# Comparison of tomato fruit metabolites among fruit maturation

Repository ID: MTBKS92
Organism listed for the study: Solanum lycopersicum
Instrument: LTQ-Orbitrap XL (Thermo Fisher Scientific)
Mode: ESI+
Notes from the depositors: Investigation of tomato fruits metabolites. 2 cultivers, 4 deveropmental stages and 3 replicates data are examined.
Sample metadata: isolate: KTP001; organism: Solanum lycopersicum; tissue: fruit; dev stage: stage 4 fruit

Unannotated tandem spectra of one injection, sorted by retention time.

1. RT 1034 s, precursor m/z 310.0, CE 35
vs (> 70 %): 309.9, 282.0
s (30–70 %): 267.9
m (10–30 %): 246.0, 243.9
w (≤ 10 %): 203.8, 291.9, 245.2, 246.9, 114.0, 201.9, 209.0, 208.1

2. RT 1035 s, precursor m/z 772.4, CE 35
vs (> 70 %): 754.4
m (10–30 %): 592.4

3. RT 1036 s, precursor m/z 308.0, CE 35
vs (> 70 %): 307.9, 279.9
s (30–70 %): 243.9, 265.9
m (10–30 %): 201.9, 290.0
w (≤ 10 %): 244.9, 209.0, 178.9, 208.0, 281.0, 273.0, 263.0, 174.9, 180.0

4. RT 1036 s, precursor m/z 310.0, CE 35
vs (> 70 %): 309.9, 281.9
s (30–70 %): 267.9, 245.9
m (10–30 %): 243.9
w (≤ 10 %): 203.9, 292.0, 246.9, 113.9, 201.8, 208.0, 177.0, 283.0, 263.8, 208.9

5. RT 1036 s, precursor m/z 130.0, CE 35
vs (> 70 %): 129.8
m (10–30 %): 83.8
w (≤ 10 %): 111.9, 101.9

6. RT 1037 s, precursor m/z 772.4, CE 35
vs (> 70 %): 754.4
m (10–30 %): 592.4

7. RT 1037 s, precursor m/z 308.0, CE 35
vs (> 70 %): 307.9, 279.9
s (30–70 %): 243.9, 265.9
m (10–30 %): 201.9
w (≤ 10 %): 289.9, 244.9, 208.0, 290.9, 175.0, 209.0, 281.0, 178.9, 267.0, 262.1

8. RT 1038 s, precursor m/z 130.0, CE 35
vs (> 70 %): 129.9
m (10–30 %): 83.8
w (≤ 10 %): 111.9, 101.9

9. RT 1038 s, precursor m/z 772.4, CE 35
vs (> 70 %): 755.4
m (10–30 %): 593.4
w (≤ 10 %): 592.6

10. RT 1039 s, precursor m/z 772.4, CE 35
vs (> 70 %): 754.4
m (10–30 %): 592.4

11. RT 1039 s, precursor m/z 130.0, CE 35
vs (> 70 %): 129.8
m (10–30 %): 83.8
w (≤ 10 %): 111.9, 101.9

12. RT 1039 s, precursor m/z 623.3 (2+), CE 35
vs (> 70 %): 772.3
m (10–30 %): 610.3, 411.3, 294.9, 605.0
w (≤ 10 %): 456.5, 195.0, 591.3, 325.0, 189.3, 850.4, 380.3, 622.9, 578.8, 507.5, 437.8, 412.3, 533.4

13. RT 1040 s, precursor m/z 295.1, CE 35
vs (> 70 %): 258.8
s (30–70 %): 240.6, 277.0, 114.8
m (10–30 %): 162.9, 144.9
w (≤ 10 %): 295.2, 96.8, 126.8, 223.0, 216.9, 236.9, 235.0, 122.9, 267.1, 257.6, 132.8, 239.6

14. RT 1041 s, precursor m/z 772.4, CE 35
vs (> 70 %): 754.4
m (10–30 %): 592.4

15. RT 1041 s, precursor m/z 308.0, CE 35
vs (> 70 %): 307.9, 279.9
s (30–70 %): 243.9, 265.8
m (10–30 %): 201.9
w (≤ 10 %): 244.9, 289.9, 209.0, 207.9, 178.9, 175.0, 290.8, 280.9, 266.9, 179.9

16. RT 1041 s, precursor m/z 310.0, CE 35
vs (> 70 %): 309.9, 281.9
s (30–70 %): 267.9, 245.9
m (10–30 %): 244.0, 292.1
w (≤ 10 %): 203.8, 247.0, 201.9, 113.8, 244.9, 265.0, 269.0, 208.9, 176.9, 208.0

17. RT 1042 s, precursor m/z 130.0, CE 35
vs (> 70 %): 129.8
m (10–30 %): 83.8
w (≤ 10 %): 101.9, 112.0

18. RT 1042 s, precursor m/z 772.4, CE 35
vs (> 70 %): 754.4
m (10–30 %): 592.4

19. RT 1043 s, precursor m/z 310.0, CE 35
vs (> 70 %): 309.9, 282.0
s (30–70 %): 267.8, 245.9
m (10–30 %): 243.9
w (≤ 10 %): 291.9, 203.9, 247.0, 208.1, 114.0, 209.9, 209.0, 176.9, 201.9, 265.0

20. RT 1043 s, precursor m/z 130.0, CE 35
vs (> 70 %): 129.8
m (10–30 %): 83.8
w (≤ 10 %): 112.1

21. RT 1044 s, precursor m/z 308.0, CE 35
vs (> 70 %): 308.0, 279.9
s (30–70 %): 243.9, 265.9
m (10–30 %): 201.9
w (≤ 10 %): 290.0, 244.9, 178.9, 208.1, 209.0, 174.8, 290.9

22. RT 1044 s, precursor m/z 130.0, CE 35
vs (> 70 %): 129.8
m (10–30 %): 83.8
w (≤ 10 %): 111.9

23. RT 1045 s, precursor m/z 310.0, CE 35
vs (> 70 %): 309.9, 281.9
s (30–70 %): 267.9
m (10–30 %): 245.9, 244.0
w (≤ 10 %): 292.0, 203.8, 245.2, 202.0, 247.1, 114.0, 209.0

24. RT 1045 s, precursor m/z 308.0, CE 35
vs (> 70 %): 307.9, 279.9
s (30–70 %): 243.9, 265.8
m (10–30 %): 201.9
w (≤ 10 %): 244.9, 290.0, 209.1, 208.0, 178.9, 291.0, 174.9, 281.0

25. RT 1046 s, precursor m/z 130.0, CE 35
vs (> 70 %): 129.9
m (10–30 %): 83.9
w (≤ 10 %): 101.9, 111.9

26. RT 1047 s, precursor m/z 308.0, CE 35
vs (> 70 %): 307.9, 279.9
s (30–70 %): 243.9, 265.8
m (10–30 %): 201.9
w (≤ 10 %): 245.0, 289.9, 207.9, 209.0, 291.1, 179.0, 271.9, 180.0, 174.9, 280.7

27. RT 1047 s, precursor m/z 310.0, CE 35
vs (> 70 %): 309.9, 281.9
s (30–70 %): 267.8
m (10–30 %): 246.0, 243.9
w (≤ 10 %): 203.8, 292.1, 201.9, 245.2, 247.0, 113.9, 209.0, 208.0, 291.4, 293.0

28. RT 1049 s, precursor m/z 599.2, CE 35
vs (> 70 %): 580.9, 563.0
m (10–30 %): 461.1, 479.0
w (≤ 10 %): 527.2, 545.1, 485.1, 515.0

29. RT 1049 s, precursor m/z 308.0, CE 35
vs (> 70 %): 307.9, 279.9
s (30–70 %): 243.9, 265.8
m (10–30 %): 202.0
w (≤ 10 %): 290.0, 244.8, 209.0, 180.0, 207.9, 174.8, 216.0, 239.9, 179.0, 266.9, 291.0

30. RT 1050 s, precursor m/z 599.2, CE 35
vs (> 70 %): 580.9, 563.0
m (10–30 %): 461.1
w (≤ 10 %): 527.1, 479.0, 545.1

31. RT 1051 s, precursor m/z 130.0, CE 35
vs (> 70 %): 129.8
m (10–30 %): 83.8
w (≤ 10 %): 101.9, 111.9

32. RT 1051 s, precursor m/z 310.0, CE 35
vs (> 70 %): 309.9, 281.9
s (30–70 %): 267.9
m (10–30 %): 245.9, 244.0
w (≤ 10 %): 203.8, 292.0, 246.9, 201.9, 113.9, 207.9, 209.0, 176.9

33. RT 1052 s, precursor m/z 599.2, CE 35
vs (> 70 %): 581.0, 563.1
m (10–30 %): 461.1
w (≤ 10 %): 479.1, 545.1, 526.9, 514.9, 485.1

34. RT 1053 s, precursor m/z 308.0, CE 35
vs (> 70 %): 307.9, 279.9
s (30–70 %): 244.0, 265.8
m (10–30 %): 201.9
w (≤ 10 %): 290.0, 245.0, 161.8, 208.9, 290.9, 208.0, 281.0, 174.8, 179.9

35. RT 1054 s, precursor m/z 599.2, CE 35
vs (> 70 %): 581.1, 563.1
w (≤ 10 %): 461.1, 580.5, 479.1, 437.5, 449.3, 389.0, 527.0, 478.2, 448.4

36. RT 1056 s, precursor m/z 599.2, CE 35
vs (> 70 %): 581.1, 563.0
m (10–30 %): 460.9
w (≤ 10 %): 527.2, 448.2, 359.1, 581.8, 430.9, 545.0, 514.8, 485.1, 341.2, 479.0, 477.7, 518.3

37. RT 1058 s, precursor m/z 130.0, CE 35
vs (> 70 %): 129.8
m (10–30 %): 83.8
w (≤ 10 %): 101.9, 112.0

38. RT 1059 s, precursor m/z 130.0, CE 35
vs (> 70 %): 129.8
m (10–30 %): 83.8
w (≤ 10 %): 111.9, 102.0

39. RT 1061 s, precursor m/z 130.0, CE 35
vs (> 70 %): 129.8
m (10–30 %): 83.8
w (≤ 10 %): 101.9, 111.9

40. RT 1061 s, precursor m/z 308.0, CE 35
vs (> 70 %): 307.9, 279.9
s (30–70 %): 243.9, 265.9
m (10–30 %): 290.0, 201.9
w (≤ 10 %): 162.0, 244.9, 209.0, 291.0, 208.0, 280.9, 174.9, 179.0, 262.2

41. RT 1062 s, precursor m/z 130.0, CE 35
vs (> 70 %): 129.8
m (10–30 %): 83.8
w (≤ 10 %): 102.0, 111.9

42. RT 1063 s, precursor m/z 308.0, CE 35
vs (> 70 %): 307.9, 279.9
s (30–70 %): 243.9, 265.9
m (10–30 %): 201.8, 290.1
w (≤ 10 %): 162.0, 245.0, 179.0, 261.9, 208.0, 209.1, 280.8, 174.5, 240.1, 273.1

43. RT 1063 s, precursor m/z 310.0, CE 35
vs (> 70 %): 309.9, 281.9
s (30–70 %): 267.9
m (10–30 %): 246.0, 243.8
w (≤ 10 %): 203.9, 292.0, 247.0, 202.0, 113.9, 209.1, 244.9

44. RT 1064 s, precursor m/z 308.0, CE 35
vs (> 70 %): 307.9, 279.9
s (30–70 %): 244.0, 265.8
m (10–30 %): 201.9
w (≤ 10 %): 290.0, 245.0, 161.9, 208.9, 291.0, 208.0, 178.9, 262.5

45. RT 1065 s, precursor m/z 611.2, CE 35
vs (> 70 %): 398.2, 449.1
s (30–70 %): 397.2, 303.1, 448.1, 578.1
m (10–30 %): 450.1, 399.2, 437.1, 194.9, 436.2, 366.2
w (≤ 10 %): 465.0, 369.1, 579.2, 593.2, 368.2, 365.2

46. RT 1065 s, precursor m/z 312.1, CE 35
vs (> 70 %): 177.0
w (≤ 10 %): 144.9, 187.9, 312.0, 283.9

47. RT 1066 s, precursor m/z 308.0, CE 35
vs (> 70 %): 307.9, 279.9
s (30–70 %): 243.9, 265.9
w (≤ 10 %): 201.9, 289.9, 208.0, 245.1, 208.9, 162.1, 280.9, 178.9, 291.0, 180.0, 263.0

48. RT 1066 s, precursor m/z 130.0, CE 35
vs (> 70 %): 129.9
m (10–30 %): 83.8
w (≤ 10 %): 111.9

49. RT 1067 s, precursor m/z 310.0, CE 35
vs (> 70 %): 310.0, 281.9
s (30–70 %): 267.8, 245.9
m (10–30 %): 244.0
w (≤ 10 %): 203.9, 292.0, 114.0, 208.0, 264.1, 247.0, 202.0, 211.0, 208.9

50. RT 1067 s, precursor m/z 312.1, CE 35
vs (> 70 %): 176.9
w (≤ 10 %): 283.9, 144.9, 311.9, 187.8

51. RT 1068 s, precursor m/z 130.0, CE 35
vs (> 70 %): 129.8
m (10–30 %): 83.8
w (≤ 10 %): 111.9, 101.9

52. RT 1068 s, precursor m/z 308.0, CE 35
vs (> 70 %): 307.9, 279.9
s (30–70 %): 243.9, 265.8
m (10–30 %): 201.9, 290.0
w (≤ 10 %): 244.9, 291.0, 207.9, 174.8, 162.0, 178.9, 209.1, 237.8, 266.9

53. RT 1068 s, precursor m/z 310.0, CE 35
vs (> 70 %): 310.0, 281.9
s (30–70 %): 267.9
m (10–30 %): 245.9, 244.0, 203.9
w (≤ 10 %): 292.0, 202.0, 208.0, 247.0, 113.9, 264.1, 176.9, 210.9, 208.9

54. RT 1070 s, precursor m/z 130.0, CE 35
vs (> 70 %): 129.8
m (10–30 %): 83.8
w (≤ 10 %): 102.0, 109.9

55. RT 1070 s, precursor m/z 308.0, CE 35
vs (> 70 %): 307.9, 279.9
s (30–70 %): 243.9, 265.8
m (10–30 %): 201.8
w (≤ 10 %): 245.0, 290.1, 209.1, 208.0, 291.0, 262.1, 174.9, 178.9

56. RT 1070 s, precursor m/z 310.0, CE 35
vs (> 70 %): 309.9, 281.9
s (30–70 %): 245.8, 267.8
m (10–30 %): 243.9
w (≤ 10 %): 203.9, 292.0, 113.9, 247.0, 208.8, 201.9, 208.0, 268.7, 177.0

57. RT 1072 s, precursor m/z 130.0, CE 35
vs (> 70 %): 129.8
m (10–30 %): 83.8
w (≤ 10 %): 111.9, 101.9

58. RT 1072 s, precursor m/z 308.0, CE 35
vs (> 70 %): 307.9, 279.9
s (30–70 %): 243.9, 265.9
m (10–30 %): 201.9, 290.0
w (≤ 10 %): 245.0, 208.0, 209.0, 174.9, 291.0, 179.0, 180.0, 272.2

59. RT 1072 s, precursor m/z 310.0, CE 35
vs (> 70 %): 309.9, 281.9
s (30–70 %): 267.8
m (10–30 %): 245.9, 243.9
w (≤ 10 %): 203.9, 292.0, 247.0, 201.8, 207.9, 113.9, 209.0, 244.9

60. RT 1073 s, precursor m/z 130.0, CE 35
vs (> 70 %): 129.9
m (10–30 %): 83.8
w (≤ 10 %): 101.9, 111.9

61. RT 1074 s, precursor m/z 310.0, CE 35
vs (> 70 %): 309.9, 281.9
s (30–70 %): 267.9
m (10–30 %): 245.9, 243.9
w (≤ 10 %): 292.2, 203.9, 201.9, 113.9, 209.0, 207.9, 245.1, 283.0, 247.0, 211.0, 265.1

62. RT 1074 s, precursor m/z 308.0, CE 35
vs (> 70 %): 307.9, 279.9
s (30–70 %): 243.9, 265.8
m (10–30 %): 201.8
w (≤ 10 %): 290.1, 245.1, 208.9, 290.9, 178.9, 207.9, 174.8, 289.3, 272.9

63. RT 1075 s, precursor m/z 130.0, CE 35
vs (> 70 %): 129.8
m (10–30 %): 83.8
w (≤ 10 %): 101.9, 111.9

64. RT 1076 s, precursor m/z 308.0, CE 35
vs (> 70 %): 307.9, 279.9
s (30–70 %): 243.9, 265.8
m (10–30 %): 201.9
w (≤ 10 %): 290.0, 245.0, 209.2, 208.0, 291.1, 174.8, 272.1, 281.1, 178.9, 273.0

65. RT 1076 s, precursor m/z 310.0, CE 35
vs (> 70 %): 309.9, 281.9
s (30–70 %): 267.8
m (10–30 %): 245.9, 244.0
w (≤ 10 %): 203.8, 292.0, 245.2, 113.9, 201.9, 208.1, 209.1, 247.0, 211.0

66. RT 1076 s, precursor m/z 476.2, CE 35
vs (> 70 %): 314.1

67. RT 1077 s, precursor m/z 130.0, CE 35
vs (> 70 %): 129.9
m (10–30 %): 83.8
w (≤ 10 %): 102.0, 111.9

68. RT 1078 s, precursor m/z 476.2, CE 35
vs (> 70 %): 314.0

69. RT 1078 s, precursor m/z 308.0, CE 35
vs (> 70 %): 307.9, 279.9
s (30–70 %): 244.0, 265.8
m (10–30 %): 202.0
w (≤ 10 %): 289.9, 245.0, 209.0, 174.8, 208.0, 179.0

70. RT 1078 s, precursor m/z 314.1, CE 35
vs (> 70 %): 176.9
w (≤ 10 %): 297.0, 144.8, 269.1, 296.0, 314.0

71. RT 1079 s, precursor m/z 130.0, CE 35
vs (> 70 %): 129.8
m (10–30 %): 83.8
w (≤ 10 %): 111.9

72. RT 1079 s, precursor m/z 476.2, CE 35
vs (> 70 %): 314.0

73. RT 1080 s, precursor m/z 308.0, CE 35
vs (> 70 %): 307.9, 280.0
s (30–70 %): 243.9, 265.9
m (10–30 %): 201.9
w (≤ 10 %): 290.0, 245.0, 208.1, 209.0, 266.9, 291.0, 174.8, 179.0, 180.1, 261.8, 289.2, 280.9

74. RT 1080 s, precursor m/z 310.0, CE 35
vs (> 70 %): 309.9, 281.8
s (30–70 %): 267.8
m (10–30 %): 245.9, 243.9, 292.0
w (≤ 10 %): 203.9, 113.8, 201.9, 247.0, 209.0, 282.7
